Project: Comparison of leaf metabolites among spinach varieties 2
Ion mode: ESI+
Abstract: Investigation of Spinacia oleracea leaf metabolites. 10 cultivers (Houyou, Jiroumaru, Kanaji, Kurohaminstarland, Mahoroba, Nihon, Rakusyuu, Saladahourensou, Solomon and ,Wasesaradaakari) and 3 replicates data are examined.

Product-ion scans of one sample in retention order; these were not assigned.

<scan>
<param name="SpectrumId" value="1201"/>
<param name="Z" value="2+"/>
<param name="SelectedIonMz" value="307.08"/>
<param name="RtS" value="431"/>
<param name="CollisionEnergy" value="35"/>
<MZ>130.05 242.78 269.66 275.57 276.18 289.13 298.76 355.16 356.25 381.08 409.08 484.14 485.22 538.06</MZ>
<relInt>88 34 41 38 7 4 100 87 8 10 13 65 7 12</relInt>
</scan>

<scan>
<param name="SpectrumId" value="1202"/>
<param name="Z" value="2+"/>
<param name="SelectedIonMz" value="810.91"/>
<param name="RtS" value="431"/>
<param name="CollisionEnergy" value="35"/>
<MZ>666.13 679.81 680.43 722.69 727.60 736.60 737.44 788.16 793.31 801.63 994.40 1065.52 1066.44 1164.53 1165.58 1221.59 1222.58</MZ>
<relInt>14 26 23 13 4 100 11 15 10 3 6 5 5 16 5 6 4</relInt>
</scan>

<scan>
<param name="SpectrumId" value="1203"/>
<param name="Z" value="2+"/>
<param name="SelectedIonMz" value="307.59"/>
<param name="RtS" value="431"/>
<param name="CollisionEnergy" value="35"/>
<MZ>130.11 131.20 162.08 179.07 233.10 242.72 243.87 269.65 275.70 276.72 289.26 298.57 299.34 355.12 356.13 357.17 381.05 409.22 484.09 485.11 486.15 538.19</MZ>
<relInt>100 5 11 42 6 29 5 41 60 4 3 82 24 90 13 8 6 11 58 11 4 13</relInt>
</scan>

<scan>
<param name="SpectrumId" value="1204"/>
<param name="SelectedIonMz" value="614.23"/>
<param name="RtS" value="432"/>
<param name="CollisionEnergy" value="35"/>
<MZ>355.11 356.11 410.28 467.14 484.05 485.10 539.30 595.59 596.21</MZ>
<relInt>65 75 6 8 35 100 4 4 35</relInt>
</scan>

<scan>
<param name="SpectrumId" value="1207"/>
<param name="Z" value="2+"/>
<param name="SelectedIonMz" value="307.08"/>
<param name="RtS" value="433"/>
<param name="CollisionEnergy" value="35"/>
<MZ>130.04 242.78 269.74 275.71 298.58 299.23 355.07 356.20 381.05 409.17 410.22 484.14 485.07 538.21</MZ>
<relInt>96 31 39 48 86 10 100 10 11 14 3 62 9 14</relInt>
</scan>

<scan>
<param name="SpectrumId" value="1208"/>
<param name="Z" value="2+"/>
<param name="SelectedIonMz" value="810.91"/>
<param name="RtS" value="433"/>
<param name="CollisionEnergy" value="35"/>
<MZ>666.15 680.09 681.00 722.43 723.04 727.71 736.67 788.15 788.98 793.25 801.60 994.41 1065.50 1066.60 1164.60 1165.57 1221.57 1222.65</MZ>
<relInt>13 51 5 6 8 4 100 17 3 8 4 3 9 5 14 9 7 4</relInt>
</scan>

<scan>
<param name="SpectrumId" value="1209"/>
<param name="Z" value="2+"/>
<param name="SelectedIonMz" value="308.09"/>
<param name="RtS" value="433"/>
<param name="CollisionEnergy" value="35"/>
<MZ>130.08 131.22 162.14 179.10 233.13 242.92 243.81 270.42 275.88 276.60 290.12 298.76 299.41 355.16 356.15 357.19 484.15 485.17</MZ>
<relInt>18 3 26 100 18 5 4 6 7 4 5 9 13 13 7 5 5 7</relInt>
</scan>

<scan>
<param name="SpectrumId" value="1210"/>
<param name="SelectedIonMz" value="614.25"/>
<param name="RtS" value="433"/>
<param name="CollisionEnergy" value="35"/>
<MZ>355.10 356.08 409.07 467.16 484.20 485.16 539.00 596.16</MZ>
<relInt>59 58 4 5 35 100 4 33</relInt>
</scan>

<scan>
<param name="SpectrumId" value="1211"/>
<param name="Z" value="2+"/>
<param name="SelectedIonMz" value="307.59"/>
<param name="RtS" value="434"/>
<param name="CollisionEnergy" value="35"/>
<MZ>130.01 131.07 144.09 162.07 179.04 233.07 242.58 243.32 269.64 275.70 290.14 298.75 299.66 355.16 356.09 381.07 409.15 484.14 485.11 486.15 538.12</MZ>
<relInt>72 4 3 31 100 15 21 4 24 29 4 70 4 71 10 4 7 44 11 3 10</relInt>
</scan>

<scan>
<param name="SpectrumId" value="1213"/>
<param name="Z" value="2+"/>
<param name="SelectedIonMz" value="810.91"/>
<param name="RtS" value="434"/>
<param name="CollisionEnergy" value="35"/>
<MZ>308.23 439.33 666.11 680.09 680.91 722.58 723.51 728.14 736.35 737.09 780.28 788.13 788.95 792.78 793.61 801.72 994.48 995.60 1065.41 1066.52 1136.65 1164.55 1165.56 1166.64 1221.51 1222.52</MZ>
<relInt>4 4 19 82 10 19 3 7 100 65 4 24 4 3 9 6 4 3 11 5 3 25 16 4 12 7</relInt>
</scan>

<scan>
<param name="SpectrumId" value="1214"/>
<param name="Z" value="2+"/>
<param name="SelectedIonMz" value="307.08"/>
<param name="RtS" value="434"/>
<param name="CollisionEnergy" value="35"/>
<MZ>130.10 131.07 242.59 243.20 260.79 269.80 275.65 288.94 298.64 355.09 356.20 381.09 409.11 466.20 484.19 485.11 538.12</MZ>
<relInt>94 3 18 6 4 41 57 4 100 93 9 3 16 5 57 5 16</relInt>
</scan>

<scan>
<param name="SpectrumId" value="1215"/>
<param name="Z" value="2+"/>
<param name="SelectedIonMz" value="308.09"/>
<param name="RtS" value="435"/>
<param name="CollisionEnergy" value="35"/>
<MZ>130.08 131.14 144.04 162.05 179.10 233.18 270.18 276.00 290.19 299.00 355.12 356.15 485.21</MZ>
<relInt>12 3 3 29 100 17 4 4 6 9 6 5 4</relInt>
</scan>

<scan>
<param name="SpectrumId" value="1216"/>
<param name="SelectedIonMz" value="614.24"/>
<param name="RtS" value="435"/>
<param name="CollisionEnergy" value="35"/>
<MZ>355.14 356.14 409.48 410.36 467.20 484.08 485.10 539.23 595.73 596.33</MZ>
<relInt>67 54 4 4 10 24 100 7 6 29</relInt>
</scan>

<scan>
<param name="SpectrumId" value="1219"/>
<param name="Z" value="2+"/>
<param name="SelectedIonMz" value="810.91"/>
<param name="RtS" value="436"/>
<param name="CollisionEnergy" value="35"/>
<MZ>308.26 538.37 666.11 666.96 679.85 680.55 722.65 727.73 736.34 737.05 788.11 789.04 793.22 794.04 801.72 994.50 995.51 1065.53 1066.56 1164.62 1165.59 1221.56 1222.63</MZ>
<relInt>4 4 24 3 48 41 28 13 100 89 45 6 15 6 4 7 3 16 5 34 20 12 5</relInt>
</scan>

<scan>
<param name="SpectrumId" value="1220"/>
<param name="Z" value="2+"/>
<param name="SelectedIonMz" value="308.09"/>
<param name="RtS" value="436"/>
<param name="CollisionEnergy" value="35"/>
<MZ>130.14 162.10 179.03 233.10 270.05 276.03 290.09 299.13 355.17 356.13 357.20</MZ>
<relInt>10 26 100 17 4 6 5 9 4 4 3</relInt>
</scan>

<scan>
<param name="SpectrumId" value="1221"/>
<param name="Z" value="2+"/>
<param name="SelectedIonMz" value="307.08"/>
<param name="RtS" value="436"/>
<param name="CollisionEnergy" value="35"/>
<MZ>130.08 242.66 243.26 269.66 275.59 298.61 299.28 355.15 356.19 380.90 409.16 484.13 485.20 538.26</MZ>
<relInt>100 26 6 30 48 75 12 94 11 8 10 57 6 17</relInt>
</scan>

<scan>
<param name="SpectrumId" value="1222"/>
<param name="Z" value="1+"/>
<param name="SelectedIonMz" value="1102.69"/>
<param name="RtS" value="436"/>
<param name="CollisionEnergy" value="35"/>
<MZ>339.29 357.24 391.17 485.28 486.28 504.15 505.33 514.28 598.46 607.25 608.20 632.64 633.40 637.45 647.29 648.36 665.30 666.24 745.30 746.26 834.35 835.43 859.88 874.32 876.34 891.49 892.40 893.41 971.32 989.42 1043.37 1044.48 1083.76 1084.59</MZ>
<relInt>10 4 6 24 22 4 3 3 5 8 10 3 3 3 34 32 100 98 4 5 5 4 3 4 4 8 13 10 9 8 12 29 17 34</relInt>
</scan>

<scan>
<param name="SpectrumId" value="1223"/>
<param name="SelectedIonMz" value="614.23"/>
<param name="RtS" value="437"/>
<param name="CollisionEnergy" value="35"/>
<MZ>355.12 356.14 410.15 467.26 484.16 485.15 596.21</MZ>
<relInt>66 68 7 7 32 100 34</relInt>
</scan>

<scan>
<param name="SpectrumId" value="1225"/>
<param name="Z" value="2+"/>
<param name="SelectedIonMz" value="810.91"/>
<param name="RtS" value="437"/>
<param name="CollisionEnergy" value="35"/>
<MZ>308.31 456.19 666.06 680.06 680.85 722.66 727.37 728.11 736.31 737.00 788.15 789.01 792.88 793.58 801.76 994.60 995.68 1065.56 1066.50 1164.60 1165.54 1166.58 1221.58 1222.66</MZ>
<relInt>5 4 21 74 11 19 5 4 94 100 28 3 4 11 8 7 4 11 6 31 17 5 11 6</relInt>
</scan>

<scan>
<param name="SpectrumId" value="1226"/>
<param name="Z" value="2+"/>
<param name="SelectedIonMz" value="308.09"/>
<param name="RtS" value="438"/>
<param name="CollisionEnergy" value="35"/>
<MZ>130.15 162.02 179.07 233.08 290.11 299.18 356.20</MZ>
<relInt>7 27 100 15 7 9 4</relInt>
</scan>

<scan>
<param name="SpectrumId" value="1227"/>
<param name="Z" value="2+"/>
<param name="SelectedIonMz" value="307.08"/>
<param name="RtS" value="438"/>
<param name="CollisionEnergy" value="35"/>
<MZ>130.11 131.12 242.64 243.25 269.64 275.71 289.10 298.64 355.13 356.18 381.05 409.04 466.07 484.12 485.20 538.16</MZ>
<relInt>85 4 22 6 38 52 5 96 100 9 6 13 4 59 8 14</relInt>
</scan>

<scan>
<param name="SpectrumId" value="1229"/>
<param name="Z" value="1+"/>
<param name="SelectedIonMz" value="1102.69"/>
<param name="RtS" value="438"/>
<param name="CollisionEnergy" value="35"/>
<MZ>339.18 357.40 372.29 485.30 486.34 487.30 504.31 505.44 514.45 598.46 607.37 608.38 620.31 632.24 647.29 648.35 665.33 666.40 745.41 746.30 835.44 859.43 860.51 875.62 876.30 891.44 892.35 893.44 970.39 971.40 1043.40 1044.35 1074.55 1083.90 1084.74</MZ>
<relInt>6 3 5 25 21 6 5 7 4 4 6 12 3 5 22 30 100 96 5 3 6 3 4 4 3 3 12 8 3 5 6 23 3 21 27</relInt>
</scan>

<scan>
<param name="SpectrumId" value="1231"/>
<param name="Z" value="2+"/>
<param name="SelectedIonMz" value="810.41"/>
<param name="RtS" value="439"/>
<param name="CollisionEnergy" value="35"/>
<MZ>308.22 538.28 666.08 679.86 680.53 722.72 727.76 728.51 736.34 737.03 788.07 788.85 792.84 793.51 801.73 994.39 1065.45 1066.42 1164.53 1165.60 1166.51 1221.53 1222.60</MZ>
<relInt>3 3 20 44 40 22 10 4 100 77 29 5 3 10 7 6 9 7 23 14 5 10 7</relInt>
</scan>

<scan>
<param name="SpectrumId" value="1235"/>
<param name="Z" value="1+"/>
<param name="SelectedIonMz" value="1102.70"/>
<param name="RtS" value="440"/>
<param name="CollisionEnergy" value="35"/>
<MZ>339.26 340.21 372.20 391.21 485.37 486.25 487.28 504.28 505.30 514.24 598.46 607.33 608.47 633.36 647.31 648.35 665.27 666.34 712.39 746.34 835.33 860.34 891.55 892.37 893.27 970.61 971.50 989.39 1043.74 1044.43 1074.44 1083.58 1084.65</MZ>
<relInt>10 3 4 4 16 25 5 6 4 4 4 10 9 8 27 32 84 100 4 5 5 4 6 13 9 5 10 7 17 27 5 8 56</relInt>
</scan>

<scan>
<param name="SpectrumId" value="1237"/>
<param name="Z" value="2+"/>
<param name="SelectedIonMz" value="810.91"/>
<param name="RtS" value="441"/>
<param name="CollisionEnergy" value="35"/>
<MZ>308.29 666.02 680.09 680.99 722.41 723.10 727.63 728.31 736.39 737.00 788.02 793.14 793.95 801.71 994.51 1065.49 1066.39 1164.45 1165.44 1221.50 1222.56</MZ>
<relInt>4 24 91 8 9 11 3 5 100 85 25 14 5 7 8 10 9 28 17 10 6</relInt>
</scan>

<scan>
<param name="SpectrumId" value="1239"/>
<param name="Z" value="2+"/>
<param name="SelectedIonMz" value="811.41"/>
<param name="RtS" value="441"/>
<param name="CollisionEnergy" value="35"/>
<MZ>308.31 666.20 667.00 680.22 680.94 722.76 723.68 727.90 736.31 737.06 737.98 788.31 789.16 793.36 794.18 801.78 994.48 1065.53 1066.49 1164.62 1165.62 1166.67 1221.55 1222.62 1223.59</MZ>
<relInt>4 12 4 53 15 15 4 5 34 100 6 24 8 6 8 5 5 6 6 10 20 5 6 9 3</relInt>
</scan>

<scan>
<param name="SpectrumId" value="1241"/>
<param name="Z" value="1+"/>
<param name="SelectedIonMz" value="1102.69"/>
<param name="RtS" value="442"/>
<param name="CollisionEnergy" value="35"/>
<MZ>339.30 372.50 391.33 485.53 486.34 487.19 504.24 505.31 598.31 607.30 608.33 632.30 647.31 648.34 665.36 666.32 746.36 834.29 891.48 892.45 893.45 971.52 989.53 1043.38 1044.42 1074.69 1083.66 1084.58</MZ>
<relInt>12 4 7 21 16 8 5 3 3 10 9 4 25 22 100 89 8 4 4 11 10 8 8 8 29 3 11 41</relInt>
</scan>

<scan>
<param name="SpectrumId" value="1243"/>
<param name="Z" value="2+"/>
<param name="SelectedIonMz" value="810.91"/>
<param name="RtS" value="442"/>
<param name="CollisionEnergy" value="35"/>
<MZ>308.25 665.76 666.58 680.05 680.90 722.65 727.64 736.56 737.47 788.11 789.10 793.45 801.67 994.44 1065.48 1066.49 1164.52 1165.54 1221.49 1222.57</MZ>
<relInt>3 6 7 49 6 14 4 100 10 19 3 7 5 4 8 4 18 9 7 4</relInt>
</scan>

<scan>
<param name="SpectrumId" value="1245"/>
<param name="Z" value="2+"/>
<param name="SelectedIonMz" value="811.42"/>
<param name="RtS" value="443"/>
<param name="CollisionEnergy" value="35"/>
<MZ>308.32 666.57 680.30 680.99 722.86 723.56 727.85 728.67 736.77 737.50 788.52 793.39 794.26 802.10 995.51 1065.50 1066.53 1164.53 1165.58 1166.61 1221.49 1222.48</MZ>
<relInt>3 14 51 13 15 5 5 4 100 40 24 7 6 6 4 5 8 11 18 5 5 7</relInt>
</scan>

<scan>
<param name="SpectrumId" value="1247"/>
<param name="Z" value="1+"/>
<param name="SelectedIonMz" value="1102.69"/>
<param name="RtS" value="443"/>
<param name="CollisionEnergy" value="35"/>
<MZ>339.25 485.42 486.29 487.33 504.26 607.25 608.34 633.45 647.36 648.28 665.31 666.37 834.49 876.36 892.35 893.31 971.56 989.58 1043.51 1044.56 1083.59 1084.59</MZ>
<relInt>7 19 15 4 7 10 7 5 24 18 100 72 4 4 15 7 7 3 8 21 14 32</relInt>
</scan>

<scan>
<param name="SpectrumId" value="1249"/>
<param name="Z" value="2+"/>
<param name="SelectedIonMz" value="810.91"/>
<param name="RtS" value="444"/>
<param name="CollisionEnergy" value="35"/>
<MZ>666.08 679.83 680.46 722.31 723.11 736.55 737.45 788.12 792.95 793.60 801.57 994.45 1065.49 1164.56 1165.56 1221.60 1222.60</MZ>
<relInt>16 28 25 6 9 100 8 21 5 11 6 4 8 16 8 6 4</relInt>
</scan>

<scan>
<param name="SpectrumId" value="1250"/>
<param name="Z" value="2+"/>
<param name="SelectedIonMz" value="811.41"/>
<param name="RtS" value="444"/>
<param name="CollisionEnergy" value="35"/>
<MZ>308.37 666.20 666.97 680.18 680.98 722.70 723.45 728.26 736.32 737.02 737.94 787.79 788.53 793.81 801.76 994.53 1065.50 1066.51 1164.55 1165.56 1166.62 1221.65 1222.66</MZ>
<relInt>3 16 5 55 14 12 5 5 38 100 7 4 23 11 6 4 6 6 14 19 5 6 7</relInt>
</scan>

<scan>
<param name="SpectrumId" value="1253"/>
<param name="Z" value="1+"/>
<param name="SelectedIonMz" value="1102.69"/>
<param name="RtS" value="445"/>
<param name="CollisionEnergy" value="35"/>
<MZ>339.44 391.36 485.27 486.31 487.32 504.28 505.29 514.32 598.16 607.15 608.33 647.29 648.40 665.33 666.40 713.55 746.49 834.29 875.42 891.38 892.38 893.37 971.47 989.54 1043.56 1044.50 1083.48 1084.58</MZ>
<relInt>7 7 19 14 4 3 3 5 4 6 8 23 31 100 94 4 4 4 3 4 15 10 9 5 11 38 6 51</relInt>
</scan>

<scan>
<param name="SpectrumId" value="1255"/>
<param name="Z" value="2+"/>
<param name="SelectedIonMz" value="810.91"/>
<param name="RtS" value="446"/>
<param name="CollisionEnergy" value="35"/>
<MZ>308.40 439.30 555.44 657.59 666.12 680.06 680.92 691.25 722.45 723.16 727.74 728.56 736.42 737.12 788.04 788.80 793.11 794.05 801.88 994.48 1065.47 1066.44 1164.55 1165.67 1166.74 1221.58 1222.67</MZ>
<relInt>4 4 3 4 22 80 9 4 6 5 7 4 100 87 19 9 9 4 8 8 15 6 25 15 4 13 8</relInt>
</scan>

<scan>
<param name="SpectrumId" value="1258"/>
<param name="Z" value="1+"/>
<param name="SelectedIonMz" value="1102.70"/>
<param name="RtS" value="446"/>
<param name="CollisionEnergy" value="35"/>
<MZ>339.24 357.35 391.40 485.30 486.23 487.21 504.43 514.54 599.47 607.40 608.41 647.27 648.39 665.21 666.19 746.35 834.41 835.40 892.43 893.52 971.58 989.54 1044.36 1083.54 1084.62</MZ>
<relInt>4 4 3 23 21 5 7 4 4 8 6 29 26 100 82 4 4 6 10 6 7 5 23 12 40</relInt>
</scan>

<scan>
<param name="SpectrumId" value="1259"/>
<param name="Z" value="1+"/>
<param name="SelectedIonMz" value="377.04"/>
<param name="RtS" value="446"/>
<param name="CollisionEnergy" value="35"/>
<MZ>307.97 308.95</MZ>
<relInt>32 100</relInt>
</scan>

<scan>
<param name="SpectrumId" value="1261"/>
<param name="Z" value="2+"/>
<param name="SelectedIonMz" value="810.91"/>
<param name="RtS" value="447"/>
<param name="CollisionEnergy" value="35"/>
<MZ>666.07 680.14 722.35 723.10 727.72 736.60 737.43 788.12 793.16 793.82 801.74 994.48 1065.46 1066.49 1164.57 1165.54 1221.56 1222.62</MZ>
<relInt>11 50 5 8 4 100 8 15 7 3 4 4 7 6 16 8 5 4</relInt>
</scan>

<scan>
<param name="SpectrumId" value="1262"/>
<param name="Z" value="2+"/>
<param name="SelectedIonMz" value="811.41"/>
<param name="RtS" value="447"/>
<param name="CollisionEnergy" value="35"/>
<MZ>308.34 666.27 667.19 679.93 680.56 681.57 722.92 723.67 727.90 728.52 736.80 737.53 788.49 794.06 802.16 994.45 995.49 1065.51 1066.62 1164.53 1165.63 1166.65 1221.60 1222.61 1223.55</MZ>
<relInt>4 14 3 15 42 3 13 4 4 5 100 41 25 10 6 3 4 4 8 13 18 6 4 8 3</relInt>
</scan>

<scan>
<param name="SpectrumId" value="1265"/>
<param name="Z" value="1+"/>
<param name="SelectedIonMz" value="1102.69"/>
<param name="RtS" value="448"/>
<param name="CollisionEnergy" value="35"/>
<MZ>339.34 485.31 486.27 487.31 504.38 607.34 608.43 632.14 647.30 648.30 665.32 666.43 834.49 835.48 891.57 892.41 893.44 970.49 971.59 989.37 1043.35 1044.49 1074.60 1083.80 1084.64</MZ>
<relInt>6 22 18 6 6 8 6 3 26 17 100 94 5 3 4 7 10 5 8 5 4 28 3 17 34</relInt>
</scan>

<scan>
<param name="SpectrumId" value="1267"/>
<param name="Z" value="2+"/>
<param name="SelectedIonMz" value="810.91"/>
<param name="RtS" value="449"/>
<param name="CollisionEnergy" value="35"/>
<MZ>666.19 680.14 680.93 722.77 728.13 736.56 737.58 788.05 793.17 793.94 801.59 994.46 1065.53 1066.58 1164.58 1165.54 1221.63 1222.69</MZ>
<relInt>15 50 6 14 4 100 9 17 6 3 5 4 5 3 17 11 7 4</relInt>
</scan>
